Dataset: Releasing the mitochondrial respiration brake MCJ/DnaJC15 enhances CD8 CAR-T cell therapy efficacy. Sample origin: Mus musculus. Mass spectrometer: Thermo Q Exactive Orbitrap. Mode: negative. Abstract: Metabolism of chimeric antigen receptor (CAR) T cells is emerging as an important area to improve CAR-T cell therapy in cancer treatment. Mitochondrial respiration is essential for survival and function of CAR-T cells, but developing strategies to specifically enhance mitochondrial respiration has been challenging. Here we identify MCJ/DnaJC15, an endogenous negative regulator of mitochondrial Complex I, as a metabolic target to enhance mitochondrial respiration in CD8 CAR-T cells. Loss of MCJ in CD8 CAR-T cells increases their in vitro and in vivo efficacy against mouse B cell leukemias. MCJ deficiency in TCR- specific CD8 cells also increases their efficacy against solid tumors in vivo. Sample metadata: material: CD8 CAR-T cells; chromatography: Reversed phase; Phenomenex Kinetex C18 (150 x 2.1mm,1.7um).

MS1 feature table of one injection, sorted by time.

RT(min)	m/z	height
1.91	548.263	1.3e5
1.91	253.217	1.0e5
1.91	241.181	1.0e5
1.92	283.119	2.6e5
1.92	321.175	2.6e5
1.92	135.045	2.2e5
1.92	235.098	1.9e5
1.92	385.187	1.8e5
1.92	355.176	1.7e5
1.92	437.239	1.5e5
1.92	347.171	6.0e5
1.92	287.150	5.7e5
1.92	375.166	3.3e5
1.92	223.118	3.2e5
1.92	280.236	2.7e5
1.92	163.076	2.5e5
1.92	373.150	2.4e5
1.92	429.213	2.2e5
1.92	431.192	1.8e5
1.92	369.240	1.5e5
1.92	313.114	1.3e5
1.92	361.150	3.7e5
1.92	433.244	2.4e5
1.92	208.109	2.2e5
1.92	603.338	1.8e5
1.92	475.219	1.2e5
1.93	239.067	5.5e5
1.93	345.192	2.9e5
1.93	712.404	2.4e5
1.93	267.155	2.0e5
1.93	649.330	1.9e5
1.93	740.435	1.7e5
1.93	650.332	1.5e5
1.93	377.218	1.4e5
1.93	223.028	1.3e5
1.93	662.330	1.1e5
1.93	360.175	1.1e5
1.93	457.244	9.6e4
1.93	361.187	3.9e5
1.93	573.292	3.6e5
